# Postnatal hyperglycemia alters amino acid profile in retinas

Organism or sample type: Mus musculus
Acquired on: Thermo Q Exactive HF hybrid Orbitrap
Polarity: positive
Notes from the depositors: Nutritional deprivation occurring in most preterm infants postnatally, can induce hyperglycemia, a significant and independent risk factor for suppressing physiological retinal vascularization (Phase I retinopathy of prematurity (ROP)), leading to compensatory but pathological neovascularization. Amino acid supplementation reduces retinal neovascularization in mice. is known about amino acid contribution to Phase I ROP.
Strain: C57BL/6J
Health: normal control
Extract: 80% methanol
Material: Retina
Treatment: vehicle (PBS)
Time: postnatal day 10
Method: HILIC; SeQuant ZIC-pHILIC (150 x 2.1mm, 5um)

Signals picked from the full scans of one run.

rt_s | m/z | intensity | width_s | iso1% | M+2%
1117 | 204.9127 | 3.6e4 | 103 | - | -
1118 | 137.9838 | 1.1e5 | 110 | - | -
1121 | 162.9289 | 6.9e4 | 106 | - | -
1122 | 168.9459 | 1.5e5 | 100 | - | -
1122 | 234.9174 | 7.0e4 | 103 | - | -
1122 | 144.9274 | 5.9e4 | 103 | - | -
1124 | 164.0667 | 7.0e4 | 534 | 13 | 16
1125 | 164.9204 | 9.0e4 | 104 | - | -
1127 | 202.9213 | 1.1e5 | 103 | - | -
1127 | 203.9554 | 6.7e4 | 107 | - | -
1129 | 88.0875 | 4.7e4 | 35 | - | -
1131 | 147.0802 | 6.0e4 | 6 | - | -
1136 | 297.0405 | 5.5e4 | 17 | - | -
1139 | 231.0688 | 2.0e5 | 45 | 6 | -
1139 | 311.0349 | 5.7e4 | 44 | - | -
1142 | 147.1445 | 3.5e5 | 8 | - | -
1142 | 130.1128 | 8.6e4 | 8 | - | -
1142 | 130.0589 | 6.6e4 | 8 | - | -
1143 | 90.0951 | 1.5e5 | 8 | - | -
1143 | 170.0979 | 1.4e5 | 10 | 7 | -
1145 | 714.6427 | 3.7e4 | 12 | - | -
1146 | 130.0599 | 1.0e5 | 7 | - | -
1146 | 130.1135 | 9.8e4 | 7 | - | -
1146 | 267.1123 | 7.9e4 | 35 | - | -
1146 | 147.0787 | 6.6e4 | 8 | - | -
1146 | 266.0782 | 5.9e4 | 45 | - | -
1146 | 84.0677 | 4.4e4 | 7 | - | -
1147 | 147.0800 | 4.6e5 | 17 | 7 | -
1147 | 359.2033 | 9.6e4 | 27 | 18 | -
1147 | 147.0152 | 8.5e4 | 7 | - | -
1147 | 289.0530 | 8.1e4 | 39 | - | -
1147 | 289.0437 | 4.4e4 | 39 | - | -
1149 | 129.1023 | 4.7e5 | 24 | 7 | -
1149 | 331.1647 | 6.8e4 | 24 | - | -
1149 | 267.0616 | 5.2e4 | 37 | - | -
1149 | 199.1164 | 4.5e4 | 21 | - | -
1149 | 505.2691 | 3.9e4 | 15 | - | -
1150 | 359.1635 | 2.8e5 | 23 | 12 | -
1150 | 315.1997 | 2.4e5 | 19 | 15 | -
1150 | 337.1816 | 2.1e5 | 19 | 11 | -
1150 | 192.0796 | 7.3e4 | 30 | - | -
1150 | 353.1467 | 5.4e4 | 26 | - | -
1150 | 301.2319 | 4.9e4 | 15 | - | -
1151 | 85.0847 | 2.2e5 | 27 | - | -
1151 | 84.0952 | 5.4e4 | 15 | - | -
1151 | 212.1500 | 3.7e4 | 24 | - | -
1153 | 177.1087 | 1.3e5 | 27 | - | -
1153 | 154.1235 | 1.1e5 | 20 | - | -
1153 | 185.0684 | 7.2e4 | 23 | - | -
1153 | 192.1055 | 6.6e4 | 21 | - | -
1154 | 137.1034 | 4.4e5 | 23 | - | -
1154 | 148.1097 | 3.1e5 | 21 | - | -
1154 | 90.0951 | 2.6e5 | 20 | - | -
1154 | 130.0590 | 1.2e5 | 15 | - | -
1154 | 527.2514 | 9.2e4 | 17 | - | -
1154 | 257.9322 | 9.2e4 | 21 | - | -
1154 | 257.1524 | 8.1e4 | 30 | - | -
1154 | 147.2093 | 5.5e4 | 9 | - | -
1154 | 101.1078 | 5.0e4 | 23 | - | -
1154 | 366.2144 | 4.0e4 | 24 | - | -
1154 | 212.0381 | 3.6e4 | 44 | - | -
1155 | 112.0760 | 5.6e4 | 21 | - | -
1155 | 199.0905 | 5.4e4 | 28 | - | -
1155 | 230.0953 | 5.1e4 | 35 | - | -
1157 | 147.1455 | 3.3e5 | 8 | - | -
1157 | 226.0858 | 6.5e4 | 35 | - | -
1157 | 399.1561 | 3.7e4 | 30 | - | -
1158 | 147.0807 | 3.8e5 | 12 | 6 | -
1159 | 102.0917 | 2.3e5 | 23 | - | -
1161 | 84.0953 | 4.0e4 | 14 | - | -
1162 | 128.0707 | 2.1e5 | 30 | 6 | -
1162 | 99.0921 | 1.9e5 | 20 | - | -
1162 | 100.0762 | 1.3e5 | 26 | - | -
1162 | 337.8985 | 1.1e5 | 20 | - | -
1162 | 354.9251 | 6.5e4 | 18 | - | -
1163 | 225.0517 | 4.0e4 | 41 | - | -
1166 | 147.0812 | 1.2e5 | 11 | - | -
1177 | 252.1626 | 1.7e5 | 25 | 21 | -
1187 | 164.9299 | 1.7e5 | 37 | - | -
1187 | 127.0728 | 1.4e5 | 337 | - | -
1191 | 142.9480 | 2.1e5 | 38 | - | -
1195 | 175.1594 | 1.9e5 | 7 | - | -
1199 | 175.1605 | 4.2e5 | 11 | - | -
1202 | 175.0778 | 3.7e5 | 8 | - | -
1205 | 185.0807 | 7.0e4 | 21 | - | -
1206 | 158.0923 | 2.2e5 | 28 | - | -
1207 | 386.2062 | 1.8e5 | 25 | - | -
1207 | 188.1755 | 1.7e5 | 194 | - | -
1207 | 179.0899 | 3.9e4 | 25 | - | -
1208 | 349.2300 | 3.3e5 | 18 | 12 | -
1208 | 371.2120 | 1.0e5 | 17 | 14 | -
1208 | 393.1940 | 4.2e4 | 18 | - | -
1208 | 122.0846 | 3.5e4 | 29 | - | -
1210 | 254.0919 | 6.3e4 | 26 | - | -
1210 | 325.0464 | 4.5e4 | 26 | - | -
1211 | 116.0708 | 4.1e5 | 33 | 4 | -
1211 | 259.0749 | 9.1e4 | 26 | - | -
1211 | 359.2385 | 8.4e4 | 21 | - | -
1211 | 317.0590 | 4.7e4 | 26 | - | -
1211 | 176.1638 | 3.6e4 | 13 | - | -
